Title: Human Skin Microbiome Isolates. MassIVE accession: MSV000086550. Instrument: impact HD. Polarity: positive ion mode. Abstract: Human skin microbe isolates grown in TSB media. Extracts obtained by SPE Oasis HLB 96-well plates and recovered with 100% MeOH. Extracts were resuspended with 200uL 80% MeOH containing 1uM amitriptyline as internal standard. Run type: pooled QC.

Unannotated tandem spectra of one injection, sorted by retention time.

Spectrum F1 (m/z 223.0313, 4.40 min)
strong (>30%): 130.9760 184.0909 212.0884
medium (5-30%): 112.9624 148.9889 166.9973 190.9810 207.0109 208.9940 213.0930

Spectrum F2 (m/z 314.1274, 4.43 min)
strong (>30%): 268.0828
medium (5-30%): 212.0889 269.0862 286.0945
weak (<5%): 184.0914 270.0890

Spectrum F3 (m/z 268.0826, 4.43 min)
strong (>30%): 184.0913 212.0885 268.0826
medium (5-30%): 185.0947 213.0919
weak (<5%): 156.0570 196.0922 240.0855

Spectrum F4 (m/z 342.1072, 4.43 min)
strong (>30%): 268.0826
medium (5-30%): 212.0894 269.0856 286.0966 294.0886 314.0743 328.0906 333.1033 334.0879 342.1071

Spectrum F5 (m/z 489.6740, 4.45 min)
strong (>30%): 328.0916 333.1025 342.1077
medium (5-30%): 268.0831 314.0753 319.0864 343.1104 489.6739
weak (<5%): 329.0940 334.1039

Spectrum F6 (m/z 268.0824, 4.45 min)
strong (>30%): 184.0913 212.0888 268.0827
medium (5-30%): 185.0947 213.0916
weak (<5%): 156.0571 196.0927 240.0860

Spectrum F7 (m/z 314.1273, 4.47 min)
strong (>30%): 268.0830
medium (5-30%): 184.0915 212.0889 269.0862 286.0945
weak (<5%): 270.0891

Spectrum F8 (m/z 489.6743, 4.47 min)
strong (>30%): 333.1025 342.1077
medium (5-30%): 268.0832 314.0750 319.0866 328.0915 343.1104 489.6737
weak (<5%): 329.0938 334.1036

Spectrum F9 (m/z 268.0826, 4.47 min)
strong (>30%): 184.0913 212.0887 268.0825
medium (5-30%): 185.0948 213.0919
weak (<5%): 156.0575 196.0922 240.0849

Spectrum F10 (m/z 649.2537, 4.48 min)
strong (>30%): 336.1112 337.1137
medium (5-30%): 333.1020 338.1165 342.1075
weak (<5%): 308.0773 328.0913 336.3529 489.6740 490.1754

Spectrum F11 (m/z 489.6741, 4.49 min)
strong (>30%): 328.0912 333.1026 342.1075
medium (5-30%): 268.0828 314.0754 319.0863 343.1102 489.6732
weak (<5%): 329.0939 334.1029

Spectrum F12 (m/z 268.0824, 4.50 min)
strong (>30%): 184.0914 212.0886 268.0825
medium (5-30%): 185.0948 213.0920
weak (<5%): 130.9752 148.9872 156.0572 196.0919 240.0853

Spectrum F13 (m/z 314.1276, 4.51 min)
strong (>30%): 268.0825
medium (5-30%): 184.0911 212.0887 269.0860 286.0943

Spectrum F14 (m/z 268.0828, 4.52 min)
strong (>30%): 184.0911 212.0885 268.0825
medium (5-30%): 130.9749 185.0939 213.0919
weak (<5%): 148.9877 156.0581 167.0001 176.9850

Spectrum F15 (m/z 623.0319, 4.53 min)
strong (>30%): 477.9857 540.0040 558.0154 623.0316
medium (5-30%): 331.9445 393.9634 413.9704 415.9656 455.9821 475.9903

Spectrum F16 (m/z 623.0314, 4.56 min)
strong (>30%): 477.9860 540.0041 558.0160 623.0328
medium (5-30%): 331.9446 393.9638 413.9706 415.9664 455.9838 475.9898

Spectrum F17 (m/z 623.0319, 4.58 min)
strong (>30%): 477.9855 540.0040 558.0153 623.0319
medium (5-30%): 331.9430 393.9626 413.9709 415.9663 455.9819 475.9895

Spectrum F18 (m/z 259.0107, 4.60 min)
strong (>30%): 130.9748 148.9878
medium (5-30%): 82.9472 98.9446 112.9630 166.9997
weak (<5%): 100.9607 136.0476 184.9669 185.0120

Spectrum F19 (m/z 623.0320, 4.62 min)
strong (>30%): 477.9853 540.0033 558.0154 623.0312
medium (5-30%): 331.9434 393.9622 413.9718 415.9656 455.9835 475.9905

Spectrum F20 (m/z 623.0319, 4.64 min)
strong (>30%): 477.9846 540.0035 558.0143 623.0320
medium (5-30%): 331.9427 393.9627 413.9709 415.9664 455.9825 475.9891

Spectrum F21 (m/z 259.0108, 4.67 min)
strong (>30%): 130.9755 148.9874
medium (5-30%): 118.9736 131.9779 132.9796 166.9555 166.9997 184.9657
weak (<5%): 100.9606 223.0323

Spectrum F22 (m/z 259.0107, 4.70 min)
strong (>30%): 130.9748 148.9875
medium (5-30%): 100.9615 112.9619 118.9747 166.9570 166.9997 184.9696
weak (<5%): 98.9451 168.9527

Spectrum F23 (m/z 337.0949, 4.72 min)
strong (>30%): 130.9747 148.9889 308.0778 309.0832

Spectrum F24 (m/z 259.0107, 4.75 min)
strong (>30%): 130.9753 148.9875
medium (5-30%): 86.9441 98.9447 100.9607 112.9607 166.9548 167.0002
weak (<5%): 116.9551 131.9793

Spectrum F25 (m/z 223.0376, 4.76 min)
strong (>30%): 190.9813 207.0127 208.9933
medium (5-30%): 91.0238 118.9705 130.9742 169.0105 192.9758 209.9915 212.0876

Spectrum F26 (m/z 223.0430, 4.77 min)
strong (>30%): 190.9807 207.0135 208.9928
medium (5-30%): 74.9927 130.9750 148.9897 151.0018 169.0125 191.9821 210.9945

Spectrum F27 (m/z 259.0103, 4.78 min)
strong (>30%): 130.9749 148.9880 166.9996
medium (5-30%): 98.9445 100.9609 112.9632 166.9557 184.9679
weak (<5%): 186.9676

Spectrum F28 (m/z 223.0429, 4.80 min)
strong (>30%): 130.9754 190.9807 207.0132 208.9933
medium (5-30%): 132.9877 169.0100 180.9592 188.9980 196.9558 209.9906

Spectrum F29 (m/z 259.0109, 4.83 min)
strong (>30%): 130.9752 148.9884
medium (5-30%): 112.9630 118.9742 166.9558 167.0002 185.0111
weak (<5%): 76.8932 184.9635 186.9641

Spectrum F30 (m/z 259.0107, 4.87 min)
strong (>30%): 130.9753 148.9877 167.0002
medium (5-30%): 98.9442 100.9609 112.9627 166.9569 168.9518 184.9673 223.0302

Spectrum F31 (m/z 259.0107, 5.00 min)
strong (>30%): 130.9750 148.9879
medium (5-30%): 98.9453 100.9591 166.9549 166.9988 223.0304
weak (<5%): 112.9647

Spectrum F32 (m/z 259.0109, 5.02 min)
strong (>30%): 130.9750 148.9871
medium (5-30%): 112.9612 166.9554 166.9986 184.9673
weak (<5%): 98.9457

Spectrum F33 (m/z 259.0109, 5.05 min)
strong (>30%): 130.9753 148.9873 167.0001
medium (5-30%): 98.9454 112.9635 166.9561 184.9635 186.9647
weak (<5%): 131.9803

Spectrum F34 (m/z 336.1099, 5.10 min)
strong (>30%): 336.1097
medium (5-30%): 130.9768 166.9993 308.0757
weak (<5%): 148.9912

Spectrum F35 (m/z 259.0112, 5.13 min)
strong (>30%): 130.9761 148.9876
medium (5-30%): 82.9475 98.9463 112.9626 166.9568 167.0004 184.9688
weak (<5%): 168.9531

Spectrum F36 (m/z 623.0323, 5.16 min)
strong (>30%): 477.9856 540.0045 558.0159 623.0317
medium (5-30%): 331.9432 393.9635 413.9700 415.9649 455.9821 475.9887

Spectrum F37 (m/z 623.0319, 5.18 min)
strong (>30%): 477.9847 540.0031 558.0146 623.0316
medium (5-30%): 331.9429 393.9634 413.9706 415.9656 455.9836 475.9897

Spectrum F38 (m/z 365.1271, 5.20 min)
strong (>30%): 365.1276
medium (5-30%): 148.9883 171.0411 197.1078 243.0837 327.1057

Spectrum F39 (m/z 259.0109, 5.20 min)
strong (>30%): 130.9747 148.9883
medium (5-30%): 98.9440 112.9626 166.9564 166.9990 184.9660 186.9672

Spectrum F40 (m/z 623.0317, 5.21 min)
strong (>30%): 477.9849 540.0042 558.0150 623.0314
medium (5-30%): 331.9425 393.9630 413.9707 415.9654 455.9822 475.9888

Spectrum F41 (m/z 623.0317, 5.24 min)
strong (>30%): 477.9854 540.0039 558.0144 623.0319
medium (5-30%): 331.9442 393.9632 413.9688 415.9663 455.9821 475.9898

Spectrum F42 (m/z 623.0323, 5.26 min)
strong (>30%): 477.9847 540.0040 558.0161 623.0312
medium (5-30%): 331.9434 393.9633 413.9698 415.9667 455.9832 475.9880

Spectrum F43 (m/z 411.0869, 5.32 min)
strong (>30%): 411.0874
weak (<5%): 119.0588

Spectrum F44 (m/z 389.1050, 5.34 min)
strong (>30%): 223.0465 225.0259 299.0504
medium (5-30%): 149.0209 167.0332 207.0143 224.0480 226.0266 281.0407 300.0501

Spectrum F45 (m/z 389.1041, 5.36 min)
strong (>30%): 225.0258
medium (5-30%): 149.0198 207.0137 223.0456 224.0454 226.0273 227.0173 281.0393 299.0502 300.0500

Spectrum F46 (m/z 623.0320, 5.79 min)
strong (>30%): 477.9855 540.0034 558.0151 623.0322
medium (5-30%): 331.9434 393.9632 413.9702 415.9666 455.9831 475.9887

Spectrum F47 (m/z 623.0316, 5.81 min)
strong (>30%): 477.9853 540.0038 623.0315
medium (5-30%): 331.9433 393.9632 413.9706 415.9663 455.9824 475.9911 558.0154

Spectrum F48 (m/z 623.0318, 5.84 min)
strong (>30%): 477.9852 540.0044 558.0161 623.0316
medium (5-30%): 331.9433 393.9640 413.9696 415.9670 455.9828 475.9909

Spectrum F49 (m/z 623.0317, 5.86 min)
strong (>30%): 477.9855 540.0037 558.0151 623.0322
medium (5-30%): 331.9429 393.9637 413.9700 415.9667 455.9815 475.9892

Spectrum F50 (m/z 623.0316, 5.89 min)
strong (>30%): 477.9854 540.0039 558.0139 623.0319
medium (5-30%): 331.9430 393.9629 413.9703 415.9667 455.9831 475.9879

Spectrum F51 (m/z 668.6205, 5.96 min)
strong (>30%): 283.2514 311.2831
medium (5-30%): 197.1102 284.2575 309.2671 312.2879 336.1058 668.6208

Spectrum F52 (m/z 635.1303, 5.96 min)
strong (>30%): 635.1301
medium (5-30%): 283.2469 353.2601 633.4406

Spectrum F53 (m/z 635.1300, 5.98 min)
strong (>30%): 633.4560 635.1291
medium (5-30%): 283.2535 633.1478
weak (<5%): 226.9373

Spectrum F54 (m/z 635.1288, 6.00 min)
strong (>30%): 635.1282
medium (5-30%): 255.2165 283.2517 633.4515
weak (<5%): 633.1669

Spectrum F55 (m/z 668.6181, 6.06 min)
strong (>30%): 283.2509 311.2820
medium (5-30%): 284.2549 309.2712 312.2858 668.6197

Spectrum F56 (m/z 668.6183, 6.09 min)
strong (>30%): 283.2488 311.2817
medium (5-30%): 284.2542 309.2665 312.2878 666.5871 668.6190
weak (<5%): 200.9340 310.2781 622.0167

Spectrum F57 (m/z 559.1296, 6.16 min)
strong (>30%): 559.1293
weak (<5%): 301.0490

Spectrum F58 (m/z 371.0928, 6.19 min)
strong (>30%): 266.9845 284.9958
medium (5-30%): 73.0121 149.0221 267.9857 268.9657 281.0358 285.9975 286.9948 299.0496

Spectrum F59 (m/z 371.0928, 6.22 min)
strong (>30%): 266.9851 268.9648 284.9964
medium (5-30%): 73.0125 267.9845 283.0169 285.9938 299.0499 300.0508 303.0089

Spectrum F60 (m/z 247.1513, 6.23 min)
strong (>30%): 124.0596
medium (5-30%): 107.0303 120.0536 125.0610 148.0623 154.0493 165.0923 189.0926
weak (<5%): 103.0244
